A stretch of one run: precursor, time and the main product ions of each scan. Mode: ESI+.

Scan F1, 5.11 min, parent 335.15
# MAJOR (10-100%)
145.1010	157.1016	159.1171	161.0959	171.1170	173.0965	183.1166	187.1115	201.1278	213.1273	215.1062	225.1270	227.1438	229.1211	243.1382	271.1325	273.1482	275.1271	287.1380	289.1433	290.1408	299.1275	317.1386	317.1754	318.1358	318.1717	319.1548	335.1479

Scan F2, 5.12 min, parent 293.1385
# MAJOR (10-100%)
95.0491	105.0700	107.0854	119.0856	121.1011	123.0807	131.0861	133.1009	145.1016	147.0804	157.1011	159.1172	171.1169	173.0963	187.1117	188.1059	201.1272	205.1222	215.1060	229.1222	230.1190	247.1316	248.1282	257.1172	275.1296	276.1237	276.1625	293.1384

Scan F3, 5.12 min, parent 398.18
# MAJOR (10-100%)
119.0861	123.0805	161.0962	173.0958	189.0912	203.1070	211.1127	215.1075	229.1227	243.1387	271.1326	273.1482	275.1276	289.1433	299.1272	299.1632	303.1219	317.1381	317.1740	321.1332	335.1489	345.1328	345.1704	363.1439	363.1821	364.1456	381.1541	398.1791

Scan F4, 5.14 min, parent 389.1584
# MAJOR (10-100%)
371.1488	372.1445	389.1586
# MINOR (0-10%)
83.0494	95.0492	105.0699	107.0855	109.0650	119.0857	135.0802	145.1012	149.0963	151.0757	157.1014	163.0753	173.0959	175.1122	191.1064	201.0910	201.1274	211.1114	297.1490	325.1426	337.1274	343.1535	349.1260	349.1629	355.1397

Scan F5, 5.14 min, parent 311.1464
# MAJOR (10-100%)
95.0493	109.0650	123.0804	133.1013	159.1171	161.0963	173.0960	177.0909	187.1115	191.1075	201.1270	205.1222	219.1018	219.1376	231.1381	233.1172	247.1329	249.1113	249.1486	275.1271	276.1269	277.1072	277.1429	293.1375	294.1378	295.1172	295.1533	311.1449

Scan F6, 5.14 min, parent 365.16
# MAJOR (10-100%)
157.1014	171.1172	173.0962	185.1326	187.1119	199.1122	203.1067	229.1225	241.1230	255.1378	259.1321	273.1480	283.1327	285.1481	301.1428	302.1424	303.1590	319.1551	320.1527	329.1387	331.1170	331.1544	343.1124	347.1499	348.1475	349.1284	349.1657	365.1579

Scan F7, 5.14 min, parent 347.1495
# MAJOR (10-100%)
119.0856	157.1017	171.1178	173.0961	213.1271	241.1228	283.1331	283.1688	301.1436	302.1423	311.1280	329.1398	329.1781	330.1363	330.1680	347.1480
# MINOR (0-10%)
93.0700	109.0649	121.1013	123.0804	133.1015	135.0806	145.1016	159.1172	185.0965	185.1326	197.1329	255.1378

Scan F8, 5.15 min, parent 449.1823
# MAJOR (10-100%)
83.0493	89.0598	107.0855	109.0649	119.0856	123.0806	135.0805	159.1167	187.0754	253.1218	267.1375	283.1328	325.1433	339.1594	343.1538	367.1547	371.1502	385.1649	386.1663	387.1805	413.1583	414.1558	415.1375	415.1786	431.1734	432.1635	447.3488	449.1833

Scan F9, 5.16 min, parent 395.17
# MAJOR (10-100%)
119.0856	157.1014	171.1170	215.1077	225.1275	229.1227	241.1225	255.1379	271.1328	285.1480	287.1277	297.1477	313.1430	315.1217	315.1589	331.1543	333.1327	333.1700	343.1165	343.1545	359.1494	361.1276	361.1656	377.1606	378.1569	379.1387	379.1762	395.1699

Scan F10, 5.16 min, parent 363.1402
# MAJOR (10-100%)
119.0857	145.1012	157.1012	159.1169	171.1170	199.1117	211.1122	215.1062	225.1277	229.1228	253.1223	257.1537	271.1328	299.1276	299.1644	301.1429	317.1390	318.1377	327.1597	329.1376	345.1334	345.1713	346.1309	346.1672	347.1495	363.1426
# MINOR (0-10%)
161.0962	300.1572

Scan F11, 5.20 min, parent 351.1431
# MAJOR (10-100%)
145.1012	157.1016	159.1167	171.1170	199.1122	201.1273	203.1063	213.1283	227.1067	227.1431	229.1225	241.1228	243.1382	245.1173	259.1327	271.1327	287.1276	289.1432	305.1381	315.1220	315.1588	317.1383	333.1329	333.1702	334.1312	334.1672	335.1487	351.1426

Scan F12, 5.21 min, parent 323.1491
# MAJOR (10-100%)
107.0852	109.0647	113.0597	119.0857	145.1013	157.1013	161.0963	171.1167	173.0963	173.1331	199.1118	203.1068	213.1283	217.1226	231.1383	241.1227	243.1377	245.1164	259.1327	261.1487	277.1431	287.1272	289.1434	305.1384	306.1348	306.1725	307.1538	323.1472

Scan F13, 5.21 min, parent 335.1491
# MAJOR (10-100%)
107.0857	109.0649	119.0855	145.1015	157.1015	159.1172	161.0959	171.1169	173.0962	173.1323	183.1165	187.1117	189.0910	197.1330	225.1276	229.1226	243.1389	257.1176	271.1328	273.1482	289.1441	290.1417	299.1275	317.1387	318.1367	318.1719	319.1552	335.1481

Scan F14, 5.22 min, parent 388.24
# MAJOR (10-100%)
83.0492	95.0489	107.0854	109.0646	119.0855	123.0807	133.1010	135.0799	146.0965	149.0960	157.1013	159.1167	163.0752	171.1167	187.1111	203.1068	243.1376	247.1319	269.1524	289.1429	307.1536	325.1396	335.1490	343.1531	347.1472	353.1241	353.1625	371.1448

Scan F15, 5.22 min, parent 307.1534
# MAJOR (10-100%)
93.0701	107.0855	109.0649	119.0857	121.1016	145.1011	157.1013	159.1167	161.0959	172.1337	173.0964	175.1119	187.1120	201.1280	203.1065	215.1072	215.1433	243.1012	243.1380	245.1146	247.1324	261.1480	262.2154	271.1328	289.1439	290.1047	290.1399	307.1533

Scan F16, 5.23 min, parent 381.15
# MAJOR (10-100%)
109.0649	157.1011	171.1168	173.0965	203.1063	213.1265	215.1067	229.1223	243.1385	255.1379	257.1536	271.1326	273.1484	283.1330	289.1434	299.1274	301.1430	317.1383	319.1538	329.1383	345.1341	345.1641	347.1491	363.1446	364.1387	365.1223	365.1604	381.1525

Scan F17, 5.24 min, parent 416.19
# MAJOR (10-100%)
83.0492	87.0443	95.0856	107.0856	109.0649	121.0649	123.0804	135.0806	149.0961	157.1013	161.0963	173.0963	203.1070	215.1072	243.1380	271.1333	299.1268	303.1232	317.1382	335.1494	339.1460	345.1343	353.1647	363.1425	375.1410	381.1566	382.1578	399.1371

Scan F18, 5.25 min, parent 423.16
# MAJOR (10-100%)
87.0442	89.0599	95.0492	109.0649	133.0859	159.0809	225.1274	241.1219	255.1383	269.1539	271.1324	283.1327	285.1487	297.1480	301.1430	313.1428	315.1587	325.1433	341.1379	343.1548	359.1490	361.1648	371.1495	389.1614	405.1500	406.1451	407.1733	423.1558

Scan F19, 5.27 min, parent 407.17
# MAJOR (10-100%)
87.0443	89.0598	93.0701	109.0652	119.0857	123.0805	157.1014	227.1075	255.1377	271.1329	283.1323	297.1480	301.1432	325.1438	327.1217	327.1588	343.1554	345.1337	345.1696	361.1658	371.1470	373.1232	373.1690	389.1612	390.1532	391.1307	391.1837	407.1687

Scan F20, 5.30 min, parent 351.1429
# MAJOR (10-100%)
119.0856	157.1009	159.1167	171.1170	187.1118	189.0913	199.1123	203.1067	213.1278	217.1222	229.1230	241.1229	243.1380	245.1173	259.1328	271.1324	287.1276	287.1634	289.1428	305.1379	315.1587	317.1382	333.1329	333.1697	334.1313	334.1678	335.1484	351.1419

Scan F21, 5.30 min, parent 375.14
# MAJOR (10-100%)
329.1381	357.1327	358.1682	375.1418
# MINOR (0-10%)
81.0702	83.0493	93.0700	105.0700	109.0648	121.0648	123.0803	135.0802	145.1014	157.1013	161.0960	171.1168	173.0959	203.1069	213.1269	269.1164	285.1475	311.1272	311.1636	323.1485	329.1748	335.1447	357.1677	358.1298

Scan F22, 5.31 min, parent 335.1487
# MAJOR (10-100%)
107.0855	119.0854	145.1012	157.1014	159.1170	171.1175	187.1114	189.0909	197.1323	201.1273	215.1076	225.1279	229.1222	243.1378	257.1172	271.1327	271.1689	273.1483	289.1433	299.1277	299.1636	317.1391	317.1753	318.1360	318.1706	319.1535	335.1477
# MINOR (0-10%)
211.1127

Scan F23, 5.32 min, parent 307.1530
# MAJOR (10-100%)
113.0596	119.0857	123.0804	131.0856	145.1014	157.1012	159.1167	171.1166	173.0959	173.1327	187.1116	201.1281	215.1075	217.1220	229.1225	243.1016	243.1376	247.1337	261.1120	261.1456	262.1628	271.1327	289.1066	289.1432	289.9678	290.1400	290.1760	307.1529

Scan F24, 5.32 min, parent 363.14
# MAJOR (10-100%)
107.0858	157.1016	171.1170	183.1165	187.1126	225.1278	229.1220	243.1384	253.1232	255.1394	257.1523	271.1328	283.1323	299.1280	299.1642	300.1627	301.1423	317.1383	317.1752	327.1222	327.1595	329.1392	345.1330	345.1707	346.1304	346.1692	347.1497	363.1419

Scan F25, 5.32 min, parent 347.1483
# MAJOR (10-100%)
157.1013	171.1163	213.1283	241.1217	255.1368	283.1326	301.1432	329.1380	329.1753	330.1372	330.1718	347.1478
# MINOR (0-10%)
105.0700	109.0650	119.0856	135.0803	137.0601	145.1010	147.0803	159.0803	185.1327	187.1117	195.1162	209.1328	227.1430	283.1688	302.1439	331.1180

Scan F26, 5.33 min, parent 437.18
# MAJOR (10-100%)
87.0443	89.0598	109.0651	133.0860	135.0807	173.0965	227.1075	229.1224	285.1483	311.1632	313.1431	327.1588	339.1599	357.1323	357.1697	373.1671	374.1657	375.1391	375.1859	385.1681	401.1559	403.1302	403.1847	419.1711	420.1684	421.1394	421.1996	437.1802

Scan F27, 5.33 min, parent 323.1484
# MAJOR (10-100%)
113.0597	119.0855	145.1008	157.1015	159.1170	161.0964	171.1163	173.0962	173.1322	187.1116	189.1275	199.1114	203.1069	217.1221	231.1380	243.1379	259.1325	261.1483	277.1436	287.1279	289.1073	289.1432	305.1014	305.1378	306.1362	307.1181	307.1542	323.1478

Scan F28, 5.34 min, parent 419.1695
# MAJOR (10-100%)
107.0854	401.1587	419.1708
# MINOR (0-10%)
81.0702	93.0702	95.0496	95.0857	109.0652	113.0601	145.1017	149.0966	161.0969	171.1172	173.0969	199.1128	216.1757	267.1390	281.1549	293.1532	327.1606	355.1525	356.1559	357.1678	373.1672	374.1667	383.1501	402.1575	403.1780

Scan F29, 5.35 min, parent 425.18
# MAJOR (10-100%)
83.0493	189.0919	241.1225	243.1380	255.1379	283.1318	299.1271	299.1636	301.1431	315.1590	317.1383	327.1221	327.1582	343.1540	345.1328	345.1707	347.1491	361.1661	363.1426	373.1235	373.1682	389.1613	391.1380	391.1759	407.1755	409.1415	409.1892	425.1743

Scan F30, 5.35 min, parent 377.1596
# MAJOR (10-100%)
225.1279	285.1482	313.1429	331.1542	341.1383	359.1497	360.1438	377.1582
# MINOR (0-10%)
93.0698	109.0648	159.0805	171.1171	183.1164	199.1117	211.1115	215.1071	243.1376	253.1230	271.1320	295.1323	297.1474	314.1424	315.1584	317.1379	332.1516	343.1536	360.1881	361.1665

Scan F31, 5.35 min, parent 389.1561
# MAJOR (10-100%)
220.1342	346.2371	371.1469	372.1440	389.1589
# MINOR (0-10%)
85.0285	93.0701	95.0493	107.0856	109.0648	119.0854	135.0805	145.1014	153.0912	157.1017	161.0965	163.0755	173.0966	177.0908	187.1121	229.1233	255.1380	325.1415	337.1278	343.1552	345.1691	349.1283	371.1892

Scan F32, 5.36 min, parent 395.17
# MAJOR (10-100%)
157.1014	229.1219	241.1222	243.1380	255.1378	269.1187	269.1522	271.1326	285.1481	287.1278	287.1640	297.1479	313.1431	315.1218	315.1585	331.1544	333.1325	333.1701	343.1550	359.1499	360.1483	361.1276	361.1655	377.1606	378.1577	379.1385	379.1761	395.1690

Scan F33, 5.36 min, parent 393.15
# MAJOR (10-100%)
109.0650	119.0857	171.1170	197.1327	199.1117	201.0914	213.0916	241.1224	255.1378	267.1389	283.1323	285.1476	301.1430	311.1274	313.1425	329.1381	331.1541	341.1387	347.1430	357.1319	357.1718	359.1489	375.1414	375.1814	376.1360	376.1825	377.1620	393.1517

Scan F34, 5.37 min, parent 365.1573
# MAJOR (10-100%)
157.1013	159.1168	171.1164	173.0963	215.1071	217.1224	229.1224	241.1232	243.1381	259.1331	285.1476	287.1274	287.1636	303.1215	303.1584	305.1381	315.1218	315.1584	321.1329	331.1541	333.1326	333.1698	344.1156	349.1267	349.1640	350.1642	351.1439	351.1824

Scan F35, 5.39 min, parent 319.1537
# MAJOR (10-100%)
97.0648	107.0857	119.0857	131.0855	143.0858	145.1012	157.1011	159.1171	171.1162	173.0960	183.1170	185.0958	185.1327	195.1167	199.1119	213.1278	227.1073	227.1438	231.1377	255.1022	255.1375	273.1490	274.1480	283.1330	301.1129	301.1445	302.1411	319.1542

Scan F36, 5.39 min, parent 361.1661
# MAJOR (10-100%)
297.1478	315.1587	343.1547	344.1531	361.1638
# MINOR (0-10%)
83.0494	95.0492	95.0855	105.0700	107.0857	135.0804	143.0853	147.0807	159.1167	171.1167	173.0965	209.1331	223.1483	241.1223	251.1431	255.1374	269.1527	273.1223	283.1342	316.1576	321.1674	343.1175	343.1949

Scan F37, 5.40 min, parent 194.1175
# MAJOR (10-100%)
135.0441	135.1168	194.1176
# MINOR (0-10%)
79.0545	91.0542	93.0700	95.0492	95.0855	105.0699	107.0491	107.0856	109.0646	109.9587	121.0647	121.1013	135.0803	136.0474	149.0600	149.0963	153.0906	167.1069	176.1071	177.0903	177.1274

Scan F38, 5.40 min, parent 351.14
# MAJOR (10-100%)
107.0856	119.0856	145.1012	157.1013	171.1168	199.1122	201.1271	217.1221	229.1224	241.1226	243.1379	245.1167	245.1538	259.1323	271.1325	287.1273	287.1633	289.1430	305.1375	315.1226	315.1585	317.1380	333.1327	333.1701	334.1334	334.1676	335.1489	351.1422

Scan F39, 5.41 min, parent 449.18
# MAJOR (10-100%)
83.0493	89.0599	93.0699	109.0652	119.0857	121.0648	123.0804	145.1012	147.0802	149.0963	151.0753	159.0805	253.1222	279.1374	281.1526	323.1645	339.1599	351.1576	367.1538	369.1700	385.1639	387.1799	404.1765	415.1772	431.1700	432.1647	447.3476	449.1795

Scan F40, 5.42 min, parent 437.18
# MAJOR (10-100%)
119.0856	133.1015	145.1014	163.0755	177.0910	225.1284	267.1376	283.1321	311.1271	311.1637	313.1429	339.1599	355.1542	357.1365	357.1702	359.1491	373.1654	375.1393	375.1814	385.1672	401.1608	403.1371	403.1815	419.1740	420.1707	421.1375	421.1966	437.1823

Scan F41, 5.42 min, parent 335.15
# MAJOR (10-100%)
107.0856	119.0854	133.1013	143.0855	157.1013	159.1168	171.1170	173.0967	173.1324	183.1166	185.1326	187.1117	211.1123	215.1060	225.1272	227.1431	229.1225	243.1391	271.1326	273.1493	289.1432	299.1275	317.1382	317.1741	318.1393	318.1699	319.1544	335.1475

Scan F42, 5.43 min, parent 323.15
# MAJOR (10-100%)
107.0854	115.0754	119.0855	157.1012	159.1168	161.0965	171.1172	175.1120	189.1274	199.1118	203.1062	217.1224	231.1379	241.1222	243.1376	245.1171	259.1333	261.1478	277.1440	287.1287	289.1431	305.1377	305.1741	306.1358	306.1726	307.1163	307.1537	323.1472

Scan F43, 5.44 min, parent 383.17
# MAJOR (10-100%)
107.0854	171.1167	203.1069	213.1280	215.1069	217.1223	243.1374	245.1162	257.1536	259.1326	275.1275	285.1476	301.1429	303.1221	303.1581	305.1375	319.1541	321.1329	321.1699	331.1165	331.1538	347.1501	349.1278	349.1654	365.1599	366.1603	367.1379	367.1759

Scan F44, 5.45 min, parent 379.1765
# MAJOR (10-100%)
157.1010	171.1171	227.1425	229.1222	243.1380	255.1375	269.1532	271.1335	273.1487	287.1276	297.1479	299.1270	299.1634	301.1422	315.1217	315.1588	317.1379	317.1741	333.1695	343.1543	345.1343	345.1682	361.1272	361.1653	362.1642	363.1435	363.1820	379.1738

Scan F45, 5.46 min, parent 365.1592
# MAJOR (10-100%)
299.1220	343.1124	365.1575
# MINOR (0-10%)
145.1012	159.1170	161.0962	173.0963	187.1116	241.1223	255.1378	257.1529	259.1325	273.1482	283.1320	285.1483	301.1428	302.1434	303.1580	319.1544	325.1017	329.1378	329.1751	331.1535	347.1489	347.1866	348.1473	348.1849	349.1652

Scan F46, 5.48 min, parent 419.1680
# MAJOR (10-100%)
355.1550	357.1707	401.1582	402.1515	419.1687
# MINOR (0-10%)
83.0495	89.0597	93.0700	95.0490	95.0856	107.0856	119.0855	121.0648	123.0803	131.0855	133.1011	135.0803	145.1015	151.0755	164.0709	183.1169	197.1321	267.1381	309.1478	313.1428	327.1580	373.1654	375.1809

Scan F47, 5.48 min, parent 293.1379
# MAJOR (10-100%)
83.0494	109.0649	119.0854	131.0856	133.1012	145.1013	159.1173	161.0963	163.0755	171.1165	173.0967	173.1324	187.1121	201.1275	205.1220	215.1070	219.1386	229.1223	231.1384	232.1338	233.1166	247.1326	248.1306	257.1173	275.1282	276.1245	276.1597	293.1370

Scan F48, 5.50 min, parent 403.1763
# MAJOR (10-100%)
323.1502	385.1659	403.1743
# MINOR (0-10%)
95.0492	105.0700	107.0855	109.0648	119.0855	121.0650	123.0805	133.1010	135.0803	137.0596	145.1014	147.0807	159.0802	161.0959	163.0754	167.0701	199.1120	339.1581	341.1665	351.1443	363.1420	367.1549	369.1535	385.1262	386.1630

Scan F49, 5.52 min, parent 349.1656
# MAJOR (10-100%)
107.0857	119.0857	157.1015	161.0961	171.1171	197.1322	215.1072	225.1282	229.1227	239.1432	243.1378	257.1181	257.1533	267.1377	271.1320	285.1480	286.1472	287.1631	303.1222	303.1590	304.1566	313.1425	331.1167	331.1543	332.1513	333.1357	333.1677	349.1636

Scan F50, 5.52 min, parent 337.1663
# MAJOR (10-100%)
315.1165	337.1636
# MINOR (0-10%)
107.0855	145.1011	157.1016	161.0965	171.1167	185.1326	203.1068	213.1278	217.1227	229.1228	231.1377	245.1534	255.1373	259.1328	273.1119	273.1481	275.1271	291.1586	301.1428	303.1222	303.1588	319.1166	319.1544	320.1526	321.1332	321.1700

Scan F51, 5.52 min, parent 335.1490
# MAJOR (10-100%)
107.0855	119.0854	145.1007	157.1008	159.1169	171.1164	173.0957	183.1162	185.1322	197.1328	201.1270	215.1070	225.1275	227.1438	229.1217	243.1379	255.1382	257.1153	271.1327	273.1480	289.1433	299.1276	301.1433	317.1385	318.1391	318.1668	319.1544	335.1473

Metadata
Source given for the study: environmental samples
Instrument: Q Exactive
Preparation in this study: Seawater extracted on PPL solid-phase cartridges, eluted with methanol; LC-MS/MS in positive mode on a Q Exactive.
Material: seawater dissolved organic matter
Extract: PPL solid-phase extraction
Method: positive mode
Title: Marine DOM Hawaii K-Bay Survey
